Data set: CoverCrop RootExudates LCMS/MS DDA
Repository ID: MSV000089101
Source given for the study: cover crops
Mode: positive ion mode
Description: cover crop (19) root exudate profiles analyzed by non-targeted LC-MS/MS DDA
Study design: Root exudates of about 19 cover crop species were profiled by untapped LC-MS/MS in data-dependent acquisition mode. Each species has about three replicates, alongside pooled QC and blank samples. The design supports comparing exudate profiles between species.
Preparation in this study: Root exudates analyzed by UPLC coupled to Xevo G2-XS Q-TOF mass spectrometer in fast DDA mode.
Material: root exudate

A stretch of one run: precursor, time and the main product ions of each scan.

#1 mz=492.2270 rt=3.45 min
72.0842:59 72.0884:66 114.1043:55 116.0404:60 120.0806:64 126.0635:57 130.0471:40 136.0820:41 144.1093:45 173.0441:41 176.0766:46 189.0868:40 197.0856:53 201.0914:58 207.0620:51 209.1269:52 218.0935:51 223.0856:60 227.1031:50 241.0865:41 263.1414:100 266.1181:50 271.1635:44 296.1909:55 314.1222:57 326.1079:61 329.2452:60 343.1099:80 357.1787:48 370.2499:50 431.2071:43 438.2202:51 448.1773:43 449.2584:54 464.2348:55 476.2173:65

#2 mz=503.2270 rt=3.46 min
114.1023:8 131.1284:8 145.0291:10 157.1091:5 177.0550:100 178.0583:6 179.0707:6 201.0553:5 260.1409:9 306.1695:19 307.1729:5 325.1074:11 337.1130:3 355.1183:8 373.1269:3 438.2039:9 455.2338:4

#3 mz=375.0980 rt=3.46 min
70.0637:23 70.0684:24 70.0728:23 84.0438:28 90.0620:18 92.0509:17 92.0567:17 95.0490:20 105.0316:20 109.0291:19 110.0582:35 110.0651:55 112.0764:21 112.1107:86 112.1184:36 120.0838:22 120.0896:21 123.0545:17 127.0361:18 130.1001:16 145.0454:20 169.0779:17 172.1332:100 172.1431:44 199.1000:31 222.0842:17 234.1011:37 234.1123:22 241.1200:17 272.2274:22 272.2371:19 274.1394:41 288.1004:16 315.1494:20 316.1737:53 330.1878:23

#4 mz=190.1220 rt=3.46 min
91.0518:10 91.0560:6 92.0589:8 93.0582:6 94.0747:5 103.0563:6 105.0446:7 106.0694:7 107.0726:6 107.0776:12 108.0762:58 108.0838:100 109.0880:12 116.0520:26 117.0538:14 117.0590:5 117.0669:6 118.0490:7 118.0660:21 119.0377:7 120.0817:10 121.0677:7 129.0648:14 133.0371:10 140.0532:7 145.0791:17 146.0594:6 147.0764:6 147.0950:6 148.1109:5 161.0757:7 173.0723:11 174.0938:9 175.1014:21 176.0576:11 176.0910:7

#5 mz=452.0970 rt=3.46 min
94.0252:13 94.0331:15 97.0291:8 99.0477:5 108.0509:7 117.0786:5 120.0462:5 122.0234:100 127.0404:14 129.1075:5 130.1083:5 140.0336:33 140.0437:16 148.0385:5 164.1110:17 166.0507:8 174.0465:5 180.1092:5 204.1055:4 208.0999:57 210.1823:6 266.0699:8 277.1777:5 312.0836:4 330.1563:4 333.1462:6 365.1288:4 389.1710:4 408.1472:4 408.2595:5 416.1890:5 416.2134:4 428.1117:5 434.1227:5 434.1394:4 435.2421:4

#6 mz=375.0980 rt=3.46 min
70.0657:10 95.0500:11 105.0340:15 109.1039:8 110.0620:24 110.0682:16 112.1107:100 112.1180:47 115.0389:22 127.0386:27 127.0467:10 130.0863:11 133.0582:11 136.0742:8 144.1025:9 145.0507:19 163.1153:12 172.1368:60 187.0618:9 199.0924:44 199.1014:10 205.0723:14 212.1215:9 216.1035:8 254.2031:8 254.2218:14 272.2214:10 272.6970:17 276.2106:9 280.1478:10 287.1352:12 298.1639:9 316.1624:12 316.1794:30 339.1780:11 358.1980:8

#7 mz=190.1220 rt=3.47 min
77.0398:4 91.0524:7 91.0577:6 92.0551:4 93.0547:3 102.0483:3 106.0693:3 107.0715:4 107.0961:4 108.0818:100 109.0880:12 115.0566:4 116.0569:5 118.0639:10 119.0399:3 121.0521:4 122.1016:4 131.0479:6 134.0959:4 145.0652:6 145.0763:4 150.0935:10 162.1311:7 164.0527:3 172.0417:4 174.0577:4 174.0928:17 175.0984:8 175.1105:8

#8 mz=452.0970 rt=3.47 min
70.0680:9 94.0277:15 97.0257:12 108.0494:8 120.0452:17 122.0236:100 127.0353:9 127.0440:8 132.1031:6 140.0316:40 140.0398:18 162.0986:14 164.1108:25 167.1064:6 173.1027:8 180.0999:10 180.1102:10 208.0960:85 208.1086:14 226.1084:8 256.1050:6 266.0723:12 290.1786:6 291.1097:7 363.1284:9 364.1395:7 365.1422:6 365.3856:6 392.1182:15 408.1443:10 408.1722:6 409.1558:6 434.1167:11 434.1299:24 434.2132:8 435.1115:8

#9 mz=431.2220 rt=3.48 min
70.0664:14 86.0980:100 120.0832:16 143.1179:63 147.0578:16 148.0657:19 160.0801:31 175.1137:18 175.1223:45 179.0802:13 194.0535:17 197.1299:17 201.1244:41 215.1421:28 219.1427:13 225.0985:19 227.1768:14 230.0474:13 233.1418:16 239.0718:13 247.1377:13 257.1004:13 263.1474:27 264.1619:19 268.1281:15 284.1233:17 291.1722:18 323.1021:12 340.0810:18 344.1550:12 356.1272:15 367.2461:12 371.1893:13 372.1537:17 413.2299:13 414.1583:20

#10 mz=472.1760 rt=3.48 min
81.0392:26 86.0946:32 97.0371:16 105.0158:31 105.0246:57 112.1173:22 127.0407:100 129.1030:33 130.0853:14 130.1127:16 140.0815:18 145.0463:21 145.0562:75 146.0589:26 147.0765:69 148.0514:15 161.1014:18 169.0845:14 175.1165:27 189.0502:21 197.1698:14 199.1891:14 209.1718:20 214.1745:15 227.1829:43 231.0499:49 249.0654:22 313.1201:23 326.0953:15 336.1056:20 392.2361:14 393.1883:14 429.1653:33 442.1785:16 454.3482:40 455.2055:14

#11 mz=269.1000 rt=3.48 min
70.0630:26 82.0685:30 102.0601:16 105.0694:12 107.0880:13 108.0825:12 110.0706:18 123.0858:19 128.0789:14 129.0753:27 130.0637:33 130.0717:31 131.0695:12 132.0815:19 135.1187:15 136.0806:14 140.0686:13 140.0761:12 144.0809:16 146.0588:100 147.0664:27 151.0792:14 153.0718:13 156.0747:13 156.0819:26 157.0819:12 162.0239:13 166.0418:19 167.0802:13 182.0978:37 187.9619:16 188.0674:37 195.1005:15 197.1131:16 212.1140:18 241.1433:19

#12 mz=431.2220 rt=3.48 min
70.0656:19 86.0919:26 86.0967:100 86.1034:20 109.0278:18 120.0862:24 124.0766:19 127.0424:25 128.0691:25 142.0811:24 143.1172:73 148.0589:25 154.1278:23 160.0745:37 160.0833:19 170.1209:20 171.1138:29 173.0788:18 182.0916:20 189.1197:18 193.0863:26 195.0997:22 197.1289:27 199.1154:18 203.1322:18 213.1546:19 215.1402:38 241.1038:22 243.1343:86 261.1525:67 263.1502:18 284.1174:27 284.1360:48 326.1588:27 372.1621:23 413.2256:28

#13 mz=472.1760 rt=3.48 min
86.0964:68 105.0154:35 105.0205:81 109.0368:25 127.0397:100 129.1026:50 130.0524:36 145.0473:33 145.0528:25 146.0595:27 147.0790:57 153.1351:23 183.1496:22 184.0811:31 185.1700:51 189.0946:31 209.1031:28 211.1419:26 227.1740:27 228.1014:44 231.0529:53 239.0881:28 245.1834:23 247.1060:22 313.1211:79 314.1373:26 331.1390:24 335.1506:28 385.0934:25 411.1183:37 413.1293:27 418.1955:40 453.3441:26 454.3602:27 455.1946:24 472.1741:27

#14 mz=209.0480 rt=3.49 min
69.0735:11 81.0722:9 85.0505:35 85.0583:35 95.0928:7 96.0821:11 97.0359:10 108.0466:9 109.0851:9 110.0650:12 112.0780:9 116.0550:12 117.0552:7 117.0630:10 118.0714:12 119.0901:7 120.0245:8 121.0635:9 126.0385:8 127.0532:18 127.0696:100 127.0787:79 135.0436:9 135.1003:8 135.1066:11 136.1179:7 140.0490:14 144.0874:9 149.0559:7 155.0951:8 162.1364:12 163.1195:7 166.0283:8 167.0654:26 178.0805:7 191.1474:7

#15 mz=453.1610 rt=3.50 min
106.0365:5 108.0513:5 109.0266:5 116.0763:4 120.0444:14 122.0284:4 127.0689:5 127.0777:3 128.0779:6 132.0571:3 143.1226:4 146.0659:5 148.0425:4 162.0907:4 164.1075:6 165.1052:4 166.0473:6 170.0926:4 176.0824:5 180.0991:8 180.1079:9 187.0884:4 198.1155:4 205.0964:4 208.0988:100 209.0985:6 209.1178:3 231.1249:3 276.1855:4 291.1388:7 308.1059:5 312.1664:4 313.1118:4 313.1231:4 417.2172:3 436.1961:5

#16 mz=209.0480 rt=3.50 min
57.0752:16 60.0474:17 70.0687:10 84.0822:10 85.0504:65 96.0720:9 105.0715:37 108.9663:11 109.0753:12 109.0800:27 111.0720:18 112.0785:11 113.0474:10 120.0824:20 122.0916:10 124.1001:12 124.1183:11 127.0711:72 127.0774:100 128.0712:15 129.0655:10 135.0257:10 137.0975:13 140.0538:14 146.0662:12 151.0448:23 152.0632:13 154.0550:13 163.1085:9 164.0271:17 165.0683:15 165.0792:19 167.0661:54 180.1530:10 193.0793:20 194.0166:13

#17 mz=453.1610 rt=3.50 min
70.0675:6 120.0408:13 127.0406:16 127.0835:8 128.0783:12 146.0600:11 147.0669:6 148.0386:13 150.0252:7 162.0923:10 164.1061:19 166.0534:16 171.0770:6 175.1324:11 186.0778:8 192.0685:11 197.1685:10 208.0973:100 208.1184:7 211.1083:12 217.0303:7 241.1810:11 256.1121:6 267.1074:7 291.1324:11 313.1207:34 314.1292:7 326.1432:10 389.1811:7 394.1319:11 394.2321:6 422.2121:6 435.3357:6 436.1608:8 436.2370:11 453.1653:20

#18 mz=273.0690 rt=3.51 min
84.0443:11 87.0003:7 98.9813:9 120.0830:12 124.0567:10 126.0673:14 130.0659:8 142.0629:8 150.1003:8 158.1497:9 167.0649:30 169.0742:9 169.0873:8 184.0850:98 184.0937:43 185.0644:9 185.0864:10 186.0607:9 186.0883:9 186.1012:20 186.1107:13 192.0667:8 195.0600:9 210.0641:27 210.0727:46 212.0822:37 214.0335:7 214.1457:17 218.1006:10 227.0881:7 230.0904:100 230.1031:43 231.0950:17 238.0658:43 245.1071:13 256.0742:68

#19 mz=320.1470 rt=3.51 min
67.0544:11 97.0642:8 106.0669:14 107.0921:9 120.0851:12 121.0856:26 121.0936:20 131.1233:7 134.0602:9 135.0755:7 141.0733:7 146.0578:8 146.0660:15 148.0486:8 158.0739:12 169.0753:8 179.0972:9 186.0946:17 191.0721:100 191.0845:24 193.1275:7 196.1053:9 200.0730:12 203.1686:14 211.0936:7 214.0949:8 232.0349:10 238.1021:39 238.1153:44 261.1046:11 262.0614:29 262.1244:7 263.0995:10 275.0925:13 277.1169:10 303.1712:8

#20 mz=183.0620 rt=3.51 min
91.0570:3 97.9721:7 100.9267:4 115.0556:100 116.0575:3 129.0680:13 140.0478:13 141.0579:7 141.0721:5 142.0661:7 143.0661:6 154.0664:12 155.0665:5 156.0860:5 166.0568:4 166.0710:9 166.0787:7 167.0600:12 167.0703:3 168.0662:23 169.0998:3 181.0869:5

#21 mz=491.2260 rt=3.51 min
81.0754:7 115.0826:11 123.0501:8 151.0395:67 151.0479:15 161.1315:7 176.0820:10 191.1248:6 193.0867:11 194.0900:12 194.0987:10 217.1202:6 228.1083:8 234.1241:11 245.1277:9 268.0952:7 273.0963:7 281.1663:7 311.2373:16 313.1056:26 313.1194:10 325.1050:15 329.2476:12 343.1167:100 344.1075:9 344.1318:9 365.4098:7 383.1945:8 424.7150:7 426.1885:19 426.2053:32 427.2119:15 432.1938:10 443.2210:13 443.2448:6 456.2172:7

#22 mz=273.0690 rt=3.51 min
84.0471:8 88.0457:6 104.1090:8 112.0799:7 140.0467:7 142.0606:6 153.0740:8 167.0575:22 167.0718:5 169.0809:8 170.1136:6 175.0916:7 184.0858:68 184.0950:46 185.1005:11 186.1021:35 186.1139:21 192.1045:9 192.1150:12 195.0553:9 195.0658:6 201.0291:7 210.0665:75 212.0802:25 213.0746:5 213.0871:10 214.1140:11 218.1020:6 230.0924:100 230.1046:30 231.0939:9 238.0570:14 242.0254:6 256.0732:65 256.0932:13 256.1061:5

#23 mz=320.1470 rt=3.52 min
85.0699:22 101.0651:15 112.0895:17 112.1122:20 120.0831:14 121.0900:35 125.0656:24 125.0732:14 128.1053:14 145.0634:19 156.1097:17 161.1166:16 169.0851:22 173.1355:15 177.0794:15 191.0685:69 199.0598:19 208.0592:22 217.0999:14 217.1075:16 220.1021:15 227.1021:16 234.0897:19 238.1047:100 238.1176:84 238.1274:17 244.1232:16 247.1703:21 250.1020:34 260.0491:15 261.0890:22 261.1063:17 275.0943:25 277.1125:19 303.1688:18 320.1471:20

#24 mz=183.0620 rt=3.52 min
79.0583:5 93.0737:3 97.0666:3 100.9562:5 108.0839:3 115.0543:100 116.0498:6 116.0568:10 116.0633:6 117.0578:7 128.0538:5 128.0687:6 129.0680:3 129.0772:9 130.0668:4 140.0517:11 141.0667:6 142.0667:11 142.0750:9 155.0545:4 155.0664:7 155.0763:6 156.0810:5 166.0637:4 166.0701:8 167.0623:11 167.0748:15 168.0709:45 169.0805:10 169.0905:6

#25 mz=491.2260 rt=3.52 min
114.1060:16 115.0868:6 151.0373:42 151.0446:41 152.0432:7 176.0885:11 193.0838:9 193.0934:6 194.0961:8 207.0725:8 222.1091:6 222.1832:7 251.2133:10 263.1422:6 279.1425:5 281.1755:5 288.1546:8 291.1818:6 293.2450:5 311.2300:18 311.2438:14 313.1083:41 325.1052:10 329.2447:5 343.1178:100 344.1176:10 383.1977:13 384.1866:10 413.2167:7 426.2014:37 427.2198:9 443.2373:7 444.2498:6 449.2447:7 456.2200:17 473.1238:12

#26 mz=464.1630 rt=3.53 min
114.0606:7 114.1163:3 120.0814:6 122.0604:3 127.0399:6 127.0732:6 139.0747:47 145.0500:4 155.0737:4 161.0527:15 175.1181:5 176.0713:100 177.0769:10 178.0823:6 180.0652:5 182.0947:5 183.0652:6 187.0807:5 224.0943:38 247.1565:3 263.0301:3 271.1200:11 272.1265:3 283.1595:9 300.1131:3 302.1300:5 302.1524:3 336.1284:3 358.0570:3 366.1243:3 404.2394:3 447.2516:4 464.1651:9

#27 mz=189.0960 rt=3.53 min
70.0691:6 89.0393:11 91.0553:12 103.0542:7 105.0705:6 108.0805:100 115.1085:10 116.0567:13 117.0607:10 117.0726:7 119.0908:18 121.0854:29 121.0977:18 128.0557:14 129.0666:7 129.0737:20 132.0499:7 134.0994:10 135.1065:9 141.0710:11 143.0696:6 144.0520:10 144.0955:7 145.0667:12 146.0677:6 146.0769:6 146.0989:16 147.1025:6 148.1147:8 159.0826:44 160.0840:6 160.1129:25 173.0975:6 174.1075:38 174.1307:9 175.1058:8

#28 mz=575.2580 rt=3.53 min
114.1047:11 130.0552:13 137.1055:10 147.0770:10 147.1143:14 172.0881:11 175.1275:29 199.1920:12 204.1111:20 204.1283:10 229.1293:11 249.0543:12 270.1397:17 275.0584:12 275.0743:14 290.1614:10 292.1348:12 312.0895:13 314.1785:11 318.1486:13 319.1577:13 336.1818:100 337.1824:13 340.0960:24 345.1833:12 372.1347:12 373.1306:16 383.1218:25 411.1437:13 413.1411:15 503.2577:36 504.2532:21 511.2003:11 513.2362:12 532.2879:23 550.2194:11

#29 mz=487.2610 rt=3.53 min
86.0963:6 113.0447:5 141.1023:9 147.0533:6 150.0810:8 157.1345:18 185.1230:7 185.1339:8 189.1267:4 200.1411:100 228.1358:97 229.1208:8 229.1365:12 241.1395:4 247.1291:5 260.2024:5 271.1814:5 274.1357:7 281.1612:6 282.1333:4 282.1537:6 286.0664:8 286.1269:5 287.0846:6 299.1695:49 299.1902:14 300.1611:6 300.1714:8 332.1902:5 347.1323:4 383.2347:9 411.1303:4 429.1553:49 469.1216:4 470.1143:8 470.1834:5

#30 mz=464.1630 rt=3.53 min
112.0759:4 127.0709:8 136.0754:9 136.0819:5 139.0660:10 139.0723:10 139.0806:22 144.0491:4 146.0579:8 161.0456:11 161.0536:6 175.0662:4 176.0702:100 176.0835:16 177.0733:8 178.0825:6 180.0598:5 181.0503:5 195.0653:12 219.1347:5 224.0978:17 235.1631:9 237.0813:6 244.1353:5 247.1479:5 267.1122:5 269.1040:5 271.1119:6 271.1236:6 283.1726:11 292.1146:5 300.1083:8 303.1310:7 358.2531:7 364.2039:7 425.8501:7

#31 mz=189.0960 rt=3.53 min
83.0942:9 92.0539:16 93.0630:11 103.0556:9 104.0609:7 105.0748:10 108.0814:78 108.0893:19 116.0474:20 117.0685:7 119.0851:23 120.0879:9 121.0904:100 128.0802:12 131.0740:7 131.0839:8 132.0816:9 134.0919:18 134.0997:12 135.1061:13 143.0800:7 144.0606:7 145.0691:7 146.0751:7 146.0930:7 146.0993:19 147.0496:7 148.1075:7 158.0958:12 159.0790:23 159.0923:7 160.0829:12 160.0986:7 160.1097:7 160.1179:11 174.1070:16

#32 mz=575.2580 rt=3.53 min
70.0699:31 84.0839:22 130.0707:37 131.0628:25 147.1131:33 172.0876:76 172.1048:22 173.0948:41 175.1172:35 186.0577:31 199.1855:27 204.1124:72 205.0618:23 213.0385:40 223.1123:21 249.0042:25 261.1428:21 275.0497:21 276.1335:27 318.1389:24 318.1549:21 326.1414:23 336.1827:96 337.1865:100 349.1580:21 383.1130:47 383.1274:31 409.1187:33 412.1247:26 451.2243:24 470.1508:35 471.2415:30 516.2053:22 521.2134:22 532.2933:25 558.2583:28

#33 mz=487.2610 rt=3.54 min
86.0982:19 112.1148:4 114.0959:4 115.0522:4 127.0563:5 129.1030:5 144.0816:4 148.0702:4 150.0759:6 157.1335:29 174.1415:5 175.1193:5 182.0674:4 183.1084:4 185.1231:7 185.1341:8 200.1403:82 201.1517:8 207.0674:4 211.1077:5 213.1283:4 228.1339:100 229.1375:9 237.1276:5 240.1313:5 260.1568:4 270.0022:4 281.1566:10 285.1447:4 286.0688:6 299.1753:69 300.1667:5 300.1801:5 361.1429:4 429.1553:35 487.2639:13

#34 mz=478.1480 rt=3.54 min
110.0603:16 175.0373:18 175.0477:10 207.0661:100 208.0708:7 351.1099:7

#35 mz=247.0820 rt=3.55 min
77.0429:14 83.0872:33 85.0301:40 93.0732:12 105.0000:16 108.0849:16 110.0692:12 113.0237:100 113.0328:24 117.0528:13 119.0951:14 131.0081:14 146.0855:15 161.1066:16 162.0985:14 163.0306:21 163.1304:15 166.0915:27 172.1083:31 172.1173:66 173.1056:16 173.1140:12 173.1281:13 186.1328:31 188.1502:94 189.0365:12 189.1040:39 190.0085:15 202.1703:23 206.0681:25 215.0880:17 215.1318:32 218.1170:12 220.0564:12 230.1570:83 230.1663:26

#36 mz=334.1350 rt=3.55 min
98.0635:20 104.1064:15 115.0560:12 117.0724:17 121.0682:10 127.0636:31 130.0628:10 131.0732:12 134.0671:13 136.0723:12 137.0647:17 145.0659:16 151.0942:12 153.0921:14 154.0694:12 159.0991:10 160.0759:20 171.1023:14 173.0628:100 174.0670:18 188.0692:12 200.0827:12 202.0647:11 207.1472:11 216.0734:11 227.0667:10 230.1216:11 236.1823:10 246.1100:15 257.1313:11 258.1097:16 258.1638:12 260.1649:12 273.1435:12 291.1620:11 316.1592:15

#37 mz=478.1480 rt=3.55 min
110.0617:18 147.0395:3 175.0410:17 207.0662:100 208.0687:4 208.0774:4 351.1044:3 407.1624:4 408.1418:4

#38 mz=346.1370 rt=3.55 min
98.0669:7 99.0529:8 104.1070:8 115.0335:9 130.0670:7 136.0668:8 138.0974:7 145.0455:8 146.0575:12 150.0669:10 156.0906:9 166.0898:100 167.0596:8 179.1246:10 187.1446:8 194.0950:7 195.1114:8 197.1149:10 205.0372:8 212.1407:14 215.0842:11 232.1311:9 233.0868:14 252.1040:8 254.1508:7 257.1342:12 257.1450:20 258.1456:14 259.1593:8 265.1617:8 273.0906:10 274.1491:7 287.1516:7 300.1568:27 302.0969:8 331.1490:7

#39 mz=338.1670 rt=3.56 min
60.0811:3 99.0449:4 107.0549:5 109.0739:6 112.1139:15 114.0937:5 114.1113:4 117.0623:4 121.0303:5 129.0954:6 135.0795:100 135.0883:31 136.0844:9 141.0936:11 142.0561:8 145.0493:14 168.1053:4 174.0563:4 175.1206:6 183.0363:5 189.0957:6 195.0742:4 217.0834:5 219.1018:6 220.1081:5 220.1266:5 235.0918:6 236.1819:4 250.1928:4 274.1914:5 278.1726:4 279.1288:7 280.1295:3 292.1364:4 293.1982:7 320.1816:4

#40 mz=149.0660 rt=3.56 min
65.0414:8 77.0383:100 79.0568:35 81.0704:9 89.0230:7 91.0501:28 91.0550:92 91.0602:39 92.0594:28 93.0377:12 93.0516:6 103.0505:9 103.0584:26 105.0707:22 106.0683:20 106.0863:8 107.0494:8 107.0681:6 107.0734:11 108.0447:6 108.0877:14 115.0531:48 115.0633:31 116.0612:46 116.0705:7 117.0611:10 117.0707:9 119.0819:10 119.0925:8 121.0881:7 129.0727:6 132.0392:8 133.0575:12 133.0644:10 134.0789:6 147.0766:8
